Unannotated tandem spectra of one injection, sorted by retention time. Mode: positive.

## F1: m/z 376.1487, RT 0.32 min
<25% at m/z 252.1021	299.1049	273.1227	227.1183	253.0925	270.1120	270.1263	225.1029	255.1187	224.1066	358.1350.
>25% at m/z 359.1242	315.1339	376.1501.

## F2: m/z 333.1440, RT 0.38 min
<25% at m/z 251.1329	273.1135	251.0086	301.1176	283.1051	226.0786	96.9236	216.1007	315.1252	255.1141	116.8914.
>25% at m/z 136.9399	234.9183	333.1420.

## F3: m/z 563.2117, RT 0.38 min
<25% at m/z 398.9228	284.9706	382.9479	202.9689	234.9184	445.1904	545.2017	399.0177.
>25% at m/z 300.9458	136.9403	464.9532	218.9428	480.9268	316.9201.

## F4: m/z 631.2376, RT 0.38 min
<25% at m/z 284.9758	292.8743	613.2194	448.9788	548.9469	286.9737	450.9769	532.9805.
>25% at m/z 631.2406	299.1396	466.9514	302.9496	532.8218	513.2122.

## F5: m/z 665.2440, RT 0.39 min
<25% at m/z 333.1111	484.9454	402.9615	629.2139	315.0978	648.2382	443.1503	469.2020	318.9168	136.9391.
>25% at m/z 665.2515	529.2105	315.1334	647.2412.

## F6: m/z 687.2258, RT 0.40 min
<25% at m/z 392.9057	136.9410	310.8461	483.1379	392.8495	308.8499	234.9132	318.9176	316.9249	112.8959.
>25% at m/z 687.2181	490.8270	588.8019	294.8715.

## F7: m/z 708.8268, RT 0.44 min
<25% at m/z 218.9423	528.8464	430.8729	626.8190	608.8915.
>25% at m/z 610.8506	512.8731	332.8936	234.9170	316.9208	414.8962	708.8291	136.9405.

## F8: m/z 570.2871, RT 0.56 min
<25% at m/z 116.9685	134.9796	376.2586.
>25% at m/z 195.0357	570.2889.

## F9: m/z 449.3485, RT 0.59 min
<25% at m/z 74.0994	369.0002	312.1680	195.0366	376.2812	271.2065	109.0430.
>25% at m/z 449.3523	376.2630	393.0851.

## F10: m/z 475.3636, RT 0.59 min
<25% at m/z 415.2095	100.1165	302.1841	433.2297	293.1815	209.1292	293.1964.
>25% at m/z 475.3627	376.2591.

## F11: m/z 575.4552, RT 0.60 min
<25% at m/z 376.2808	530.1981	515.2597	473.2524	474.1473	266.9455	474.1172	200.2224	195.0343	293.1836.
>25% at m/z 575.4553	200.2020	142.1595	376.2600.

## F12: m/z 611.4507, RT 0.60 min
<25% at m/z 375.0894	292.1987.
>25% at m/z 611.4526	376.2599	219.1741.

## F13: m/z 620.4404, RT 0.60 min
<25% at m/z 376.2576	414.2142	219.1749	352.0829	245.1641.
>25% at m/z 245.1866	620.4430.

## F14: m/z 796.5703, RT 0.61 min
<25% at m/z 796.5716	419.9774.
>25% at m/z 421.3171	376.2611.

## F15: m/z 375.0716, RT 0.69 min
<25% at m/z 216.9498	292.2000	149.0779	229.9673	119.0486	302.1901	98.9753	146.8715	358.2360	356.9929.
>25% at m/z 314.9880	149.0613	292.9986	232.9775.

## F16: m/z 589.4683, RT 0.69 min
<25% at m/z 214.1546	529.2960	529.2009	214.1189	529.1091	530.1937	571.2191	201.0416	531.1898	527.2275.
>25% at m/z 589.4681	156.1746	214.2189	376.2561.

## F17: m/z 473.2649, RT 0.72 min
<25% at m/z 413.0953	237.0773	279.1025	413.0355	371.2095	59.0848	116.9676	119.0985	87.0547.
>25% at m/z 473.2635	59.0637	195.0346.

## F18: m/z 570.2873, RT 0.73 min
<25% at m/z 116.9684	134.9787	376.2573.
>25% at m/z 195.0359	570.2881.

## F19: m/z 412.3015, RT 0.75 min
<25% at m/z 311.2053	395.2159	123.1194	232.9862	395.3099	85.0302	181.0263.
>25% at m/z 218.0263	293.0059	217.0186.

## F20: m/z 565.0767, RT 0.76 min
<25% at m/z 195.0366	329.0076	311.0004	268.9509	565.0806	116.9684	353.0404.
>25% at m/z 371.0540.

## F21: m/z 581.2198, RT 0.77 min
<25% at m/z 116.9691	134.9792.
>25% at m/z 195.0364	581.2244.

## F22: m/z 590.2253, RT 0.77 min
<25% at m/z 534.1673	313.1233	369.1831	544.1815	488.1133	181.0304	530.1309	283.1109	227.0499	201.0456	228.0422	588.3672	531.1431.
>25% at m/z 590.2282.

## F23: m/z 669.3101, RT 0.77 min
<25% at m/z 376.2595	277.0403	376.2809	474.1237	195.0345	160.9732	565.0217	277.0542.
>25% at m/z 669.3112.

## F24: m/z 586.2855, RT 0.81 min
<25% at m/z 116.9682	392.2492	392.1693	308.1972	152.9919	567.9368	392.2808	526.2075	465.9590	357.2926	218.0200	217.0172.
>25% at m/z 586.2799	195.0353.

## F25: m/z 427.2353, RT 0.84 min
<25% at m/z 232.9906	307.0840	195.0339	409.1145	233.0084	116.9655	324.9109	116.9696	134.9789.
>25% at m/z 427.2346	59.0643.

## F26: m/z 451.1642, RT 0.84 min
<25% at m/z 387.1946	433.1517	377.0901	175.0160	339.0461	165.0306	275.0673	231.0764	321.0290	147.0233	313.1183.
>25% at m/z 451.1638	395.1032	331.1287.

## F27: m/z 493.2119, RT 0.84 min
<25% at m/z 433.1501	377.0926	387.1918	175.0149	321.0262	313.1165	275.0718	339.0386	231.0776	165.0294.
>25% at m/z 451.1659	493.2131	395.1007	331.1295.

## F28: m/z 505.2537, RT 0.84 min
<25% at m/z 420.0024	384.9755	59.0651.
>25% at m/z 195.0341	444.9994	383.9742	311.1998	488.2094	449.1443	196.0335	116.9699	195.0435.

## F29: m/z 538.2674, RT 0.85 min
<25% at m/z 395.1046	433.1563	423.1434	195.0332	377.0876	496.1284	196.0424	339.0447	331.1497.
>25% at m/z 538.2700	451.1668	493.2063	331.1292	387.1929.

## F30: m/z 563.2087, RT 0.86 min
<25% at m/z 116.9689	371.0522	134.9786.
>25% at m/z 195.0365.

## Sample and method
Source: Homo sapiens
Method: QTOF positive mode
Material: plasma
Dataset: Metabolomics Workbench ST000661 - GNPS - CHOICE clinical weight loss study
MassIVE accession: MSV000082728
